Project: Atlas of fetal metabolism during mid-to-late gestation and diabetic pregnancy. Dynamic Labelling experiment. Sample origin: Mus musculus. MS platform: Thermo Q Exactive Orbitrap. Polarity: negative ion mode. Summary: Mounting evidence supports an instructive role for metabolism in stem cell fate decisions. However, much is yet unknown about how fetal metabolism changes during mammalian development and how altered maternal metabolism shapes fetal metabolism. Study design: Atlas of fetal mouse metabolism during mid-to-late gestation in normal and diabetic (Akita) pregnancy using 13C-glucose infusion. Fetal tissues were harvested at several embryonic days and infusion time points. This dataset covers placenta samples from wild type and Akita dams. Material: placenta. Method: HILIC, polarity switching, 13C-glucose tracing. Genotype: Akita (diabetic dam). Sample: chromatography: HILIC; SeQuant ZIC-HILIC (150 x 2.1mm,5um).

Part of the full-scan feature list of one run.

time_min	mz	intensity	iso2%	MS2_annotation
1.52	865.499	7.9e5	-
1.58	283.263	2.5e7	2
1.58	303.231	1.3e7	-
1.58	279.232	1.2e7	-
1.58	281.247	8.9e6	-
1.58	327.231	8.5e6	-
1.58	485.280	1.9e6	-
1.58	885.546	1.7e6	-
1.58	311.167	1.5e6	-
1.58	325.183	1.4e6	5
1.58	265.147	1.1e6	-
1.58	329.247	1.0e6	-
1.58	305.247	9.4e5	-
1.58	301.216	9.1e5	-
1.58	277.216	8.7e5	-
1.58	339.198	6.8e5	-
1.58	834.525	6.6e5	-
1.58	331.263	6.6e5	-
1.58	269.247	6.3e5	-
1.58	555.270	5.1e5	-
1.58	297.151	4.5e5	-
1.58	810.526	4.1e5	-
1.58	465.302	3.2e5	-
1.58	291.123	3.0e5	-
1.58	248.079	2.8e5	-
1.64	227.200	4.9e7	-
1.64	255.232	4.9e7	1
1.64	447.132	1.7e6	-
1.64	253.216	1.4e6	-
1.64	199.169	1.1e6	-
1.64	241.216	6.0e5	-
1.64	271.227	4.1e5	-
1.64	297.242	3.9e5	-
1.64	213.185	3.7e5	-
1.64	185.153	3.3e5	-
1.64	269.211	3.1e5	-
1.64	197.153	2.3e5	-
1.64	299.258	2.2e5	-
1.69	619.286	1.5e6	-
1.69	697.288	1.0e6	-
1.69	171.137	7.6e5	-
1.69	599.317	5.5e5	-
1.69	746.510	5.1e5	-
1.69	790.535	3.7e5	91
1.69	762.504	3.7e5	-
1.69	766.536	3.5e5	-
1.69	722.510	3.0e5	-
1.69	564.341	2.6e5	-
1.74	157.122	1.5e7	-
1.74	186.112	1.3e7	-
1.74	308.295	1.3e6	-
1.74	866.551	7.8e5	-
1.74	336.326	5.8e5	-
1.74	868.565	4.4e5	-
1.74	226.143	4.3e5	-
1.74	155.106	3.8e5	-
1.74	310.310	3.4e5	-
1.74	233.153	2.9e5	-
1.74	698.554	2.6e5	-
1.74	595.286	2.5e5	-
1.74	498.287	2.5e5	-
1.74	144.109	2.5e5	-
1.74	253.143	2.3e5	-
1.79	280.263	2.2e8	2
1.79	278.248	2.3e7	6
1.79	254.248	1.4e7	-
1.79	282.279	8.1e6	2
1.79	292.227	3.3e6	-
1.79	205.158	1.9e6	-
1.79	170.117	1.7e6	-
1.79	842.551	1.7e6	-
1.79	296.258	1.6e6	-
1.79	243.170	1.5e6	-
1.79	361.200	1.4e6	-
1.79	818.552	1.1e6	-
1.79	294.242	8.9e5	-
1.79	524.275	7.3e5	-
1.79	385.176	7.2e5	-
1.79	202.053	7.0e5	-
1.79	324.253	6.6e5	-
1.79	870.582	6.5e5	23
1.79	242.175	5.8e5	-
1.79	199.005	5.5e5	-
1.79	846.582	5.1e5	25
1.79	70.066	5.0e5	-
1.79	321.042	4.8e5	-
1.79	500.276	4.6e5	-
1.79	462.297	4.5e5	-
1.79	210.148	4.3e5	-
1.79	276.232	4.1e5	-
1.79	794.551	3.3e5	26
1.79	355.166	3.3e5	-
1.79	464.312	3.2e5	-
1.79	310.237	3.2e5	-
1.79	182.153	2.8e5	-
1.79	163.075	2.5e5	-
1.79	223.027	2.4e5	-
1.79	125.095	2.4e5	-
1.79	239.058	2.1e5	-
1.79	894.582	2.1e5	-
1.79	148.951	2.1e5	-
1.84	187.006	3.1e6	-
1.84	436.281	1.5e6	-
1.84	480.307	1.3e6	-
1.84	763.557	1.3e6	14
1.84	129.090	1.3e6	-
1.84	452.276	1.2e6	-
1.84	514.282	8.3e5	-
1.84	226.216	7.9e5	-
1.84	820.567	6.4e5	15
1.84	417.153	5.6e5	-
1.84	377.268	5.5e5	-
1.84	761.542	4.5e5	-
1.84	391.284	4.3e5	-
1.84	312.253	3.5e5	-
1.84	478.291	3.3e5	-
1.88	229.154	1.2e6	-
1.88	165.039	5.8e5	-
1.88	628.322	5.6e5	-
1.88	313.118	4.0e5	-
1.93	556.323	1.4e7	-
1.93	584.354	8.0e6	6
1.93	409.234	5.2e6	-
1.93	129.054	4.8e6	-
1.93	115.075	3.5e6	-
1.93	437.265	2.4e6	-
1.93	580.323	2.1e6	-
1.93	582.339	1.6e6	-
1.93	604.323	1.5e6	16
1.93	435.250	1.4e6	-
1.93	433.234	6.6e5	-
1.93	494.323	6.4e5	-
1.93	457.233	5.1e5	-
1.93	431.216	4.5e5	-
1.93	463.281	4.4e5	-
1.93	343.190	3.9e5	-
1.93	459.248	3.4e5	-
1.93	522.354	2.9e5	-
1.93	328.248	2.7e5	-
1.93	152.994	2.4e5	-
1.93	182.044	2.4e5	-
1.99	407.278	2.9e6	-
1.99	202.107	1.6e6	-
1.99	247.111	1.5e6	-
1.99	345.205	6.2e5	-
1.99	225.184	3.4e5	-
1.99	112.984	2.5e5	-
1.99	208.133	2.2e5	-
2.04	172.990	1.1e7	-
2.04	135.043	3.5e6	-
2.04	201.123	3.2e6	-
2.04	131.070	2.2e6	-
2.04	172.096	9.5e5	-
2.04	192.065	2.9e5	-
2.04	235.107	2.2e5	-
2.09	121.028	9.5e6	-
2.09	117.054	1.4e6	-
2.09	187.107	8.4e5	-
2.09	199.144	6.8e5	-
2.09	178.049	6.3e5	-
2.09	115.038	4.0e5	-
2.09	188.091	3.7e5	-
2.09	265.118	3.2e5	-
2.15	228.930	6.2e5	-
2.15	162.959	4.4e5	-
2.15	188.938	4.2e5	-
2.15	334.895	3.5e5	-
2.15	400.866	3.0e5	-
2.15	294.902	2.7e5	-
2.25	183.065	2.1e6	1
2.25	94.979	1.8e6	-
2.25	139.075	3.1e5	-
2.31	148.999	2.9e5	-
2.42	134.046	2.3e5	-
2.47	114.935	2.7e5	-
2.59	125.034	2.6e5	-
2.59	83.024	2.2e5	-
2.70	121.039	8.5e5	-
2.70	204.065	4.7e5	-
2.92	212.001	4.3e6	4
2.98	189.032	3.0e5	4
3.04	218.102	1.2e6	1
3.04	89.023	8.5e5	-
3.04	130.049	2.2e5	-
3.16	166.016	1.9e6	4
3.16	110.974	2.1e5	-
3.26	92.033	3.3e6	-
3.32	111.018	1.9e6	-
3.32	181.049	1.0e6	-
3.43	89.023	2.0e8	1
3.43	134.046	9.5e5	-
3.43	103.038	6.3e5	-
3.49	186.044	2.2e6	29
3.49	89.018	2.8e5	-
3.49	189.054	2.4e5	19
3.54	89.023	2.0e8	1
3.54	92.033	1.6e7	-
3.54	187.040	9.0e6	1
3.54	90.026	7.7e6	-
3.54	190.050	1.1e6	-
3.54	87.007	8.0e5	19
3.60	89.014	2.5e5	-
3.65	94.979	2.0e6	-
3.82	164.070	1.1e7	-
3.82	152.001	1.1e6	4
3.82	147.044	8.3e5	-
3.82	119.033	3.3e5	-
3.87	146.964	4.5e5	-
3.87	112.050	2.5e5	-
3.98	217.082	3.1e5	-
4.03	111.018	1.2e6	-
4.03	243.061	3.3e5	-
4.03	126.903	2.4e5	-
4.14	157.012	7.2e5	-
4.19	130.086	1.2e7	-
4.19	135.030	4.2e6	-
4.25	128.034	3.5e6	-
4.25	160.060	2.9e5	-
4.25	190.049	2.3e5	-
4.31	146.044	1.5e6	-
4.31	116.034	2.2e5	-
4.36	130.086	1.6e7	-
4.36	124.990	1.7e6	4
4.36	189.039	8.1e5	-
4.42	193.070	1.3e6	1
4.42	142.086	2.6e5	-
4.47	75.007	3.0e5	-
4.57	148.042	3.4e6	4
4.57	129.018	3.2e6	-
4.57	191.018	1.5e6	1
4.57	289.054	4.9e5	-
4.67	267.072	1.5e7	1
4.67	184.096	1.3e6	-
4.67	406.132	3.3e5	-
4.73	202.107	2.7e5	-
4.73	144.974	2.3e5	-
4.73	384.151	2.1e5	-
4.78	116.070	1.5e7	-
4.78	203.081	8.2e6	-
4.78	178.071	2.2e6	1
4.78	225.063	4.9e5	-
4.78	171.065	3.9e5	-
4.78	241.037	2.9e5	-
4.78	320.160	2.7e5	-
4.78	127.075	2.4e5	-
4.83	169.097	2.4e6	-
4.83	175.071	6.7e5	-
4.83	152.994	4.1e5	-
4.83	102.054	3.9e5	-
4.83	216.097	2.9e5	-
4.88	145.060	3.7e5	-
4.88	253.018	2.2e5	-
4.93	151.024	8.9e6	-
4.93	205.081	3.1e5	-
4.98	105.018	5.8e5	-
4.98	179.055	4.8e5	-
5.04	94.979	2.3e6	-
5.09	300.038	6.3e5	-
5.09	136.039	2.1e5	-
5.14	204.912	3.9e5	7
5.14	154.049	2.5e5	-
5.14	146.081	2.3e5	-
5.20	168.076	3.2e5	-
5.20	88.039	3.0e5	-
5.25	116.070	7.2e6	-
5.25	181.027	3.9e5	4
5.32	243.061	1.3e6	1
5.42	80.915	5.9e5	-
5.42	78.917	5.1e5	-
5.42	276.852	2.6e5	-
5.48	220.886	1.1e6	-
5.48	173.008	7.0e5	-
5.48	128.070	2.1e5	-
5.54	94.979	2.2e6	-
5.54	139.983	4.8e5	-
5.54	202.047	2.5e5	-
5.59	180.065	6.5e6	-
5.59	218.021	1.2e6	7
5.59	253.998	2.2e5	-
5.65	167.019	6.8e6	-
5.65	142.997	5.7e5	-
5.65	111.018	4.0e5	-
5.65	287.051	3.5e5	-
5.65	204.975	2.2e5	-
5.70	135.028	6.6e6	1
5.70	211.000	1.1e6	-
5.75	108.900	2.9e6	-
5.75	110.897	2.1e6	-
5.75	226.995	9.4e5	32
5.75	90.934	8.2e5	-
5.75	92.926	7.8e5	-
5.75	94.924	5.3e5	-
5.75	145.013	4.9e5	-
5.75	208.984	3.1e5	32
5.75	112.894	3.0e5	-
5.75	246.056	2.7e5	-
5.75	92.931	2.6e5	-
5.75	113.950	2.3e5	-
5.75	172.880	2.2e5	-
5.80	114.054	3.8e6	-
5.80	282.083	1.5e6	-	Guanosine, C10H13N5O5 [M-H]-
5.80	245.042	1.4e6	-
5.80	134.924	3.7e5	-
5.86	151.060	5.2e5	-
5.86	165.039	4.8e5	-
5.86	320.039	2.1e5	-
5.91	220.886	2.7e6	13
5.91	138.940	9.3e5	-
5.91	358.798	4.8e5	-
5.91	204.912	2.9e5	-
5.91	156.950	2.2e5	-
5.91	414.764	2.2e5	-
5.96	101.023	1.7e6	-
5.96	292.826	1.2e6	27
5.96	72.968	1.0e6	-
5.96	276.852	6.9e5	-
5.96	374.771	5.8e5	-
5.96	336.816	3.6e5	-
5.96	216.914	3.1e5	-
5.96	301.826	2.7e5	-
5.96	376.769	2.2e5	-
5.96	430.737	2.2e5	-
6.02	173.092	2.2e6	-
6.07	169.097	7.2e5	-
6.12	376.847	7.2e5	28
6.12	87.007	4.9e5	-
6.12	102.054	4.5e5	-
6.12	300.936	3.8e5	-
6.12	360.873	3.5e5	-
6.12	260.917	3.2e5	-
6.12	280.102	3.1e5	-
6.12	130.049	2.6e5	-
6.12	278.928	2.5e5	-
6.12	240.972	2.1e5	-
6.17	195.049	4.2e7	1
6.17	101.023	1.6e7	1
6.17	308.097	1.3e7	2
6.17	222.097	4.4e6	-
6.17	156.989	3.4e6	6
6.17	200.979	3.1e6	7
6.17	160.948	2.8e6	7
6.17	262.128	2.8e6	-
6.17	241.011	2.6e6	6
6.17	276.891	1.4e6	21
6.17	180.005	1.4e6	8
6.17	73.028	1.4e6	-
6.17	346.053	1.1e6	-
6.17	160.096	9.0e5	-
6.17	146.081	8.5e5	-
6.17	238.935	8.2e5	14
6.17	572.077	7.5e5	-
6.17	177.039	7.4e5	-
6.17	290.087	7.2e5	-
6.17	197.021	6.4e5	-
6.17	83.012	6.2e5	-
6.17	378.922	5.7e5	-
6.17	141.015	5.3e5	-
6.17	256.946	4.9e5	-
6.17	226.011	4.6e5	-
6.17	233.005	4.5e5	-
6.17	170.044	4.4e5	-
6.17	225.037	4.3e5	-
6.17	199.000	4.3e5	-
6.17	338.891	3.7e5	-
6.17	544.306	3.5e5	-
6.17	134.046	3.3e5	-
6.17	294.902	3.3e5	-
6.17	71.012	3.2e5	-
6.17	138.979	3.1e5	-
6.17	184.984	3.1e5	-
6.17	469.201	3.0e5	-
6.17	340.966	3.0e5	-
6.17	437.023	2.9e5	-
6.17	128.070	2.8e5	-
6.17	362.084	2.6e5	-
6.17	296.977	2.3e5	-
6.17	360.105	2.1e5	-
6.22	158.117	3.5e6	-
6.22	99.044	9.4e5	-
6.22	298.113	8.2e5	-
6.22	142.997	6.4e5	-
6.22	292.066	5.0e5	-
6.22	74.023	4.7e5	-
6.22	258.037	3.7e5	-
6.22	144.101	3.7e5	-
6.22	179.055	3.1e5	-
6.22	220.118	2.9e5	-
6.22	211.000	2.2e5	-
6.22	369.026	2.1e5	-
6.27	118.049	1.8e7	-
6.27	263.994	2.8e6	-
6.27	281.020	1.5e6	-
6.27	331.070	1.2e6	-
6.27	288.119	9.1e5	-
6.27	248.020	5.1e5	-
6.27	401.905	4.6e5	-
6.27	72.008	4.3e5	-
6.27	272.088	3.4e5	-
6.27	363.950	2.3e5	-
6.27	156.005	2.2e5	-
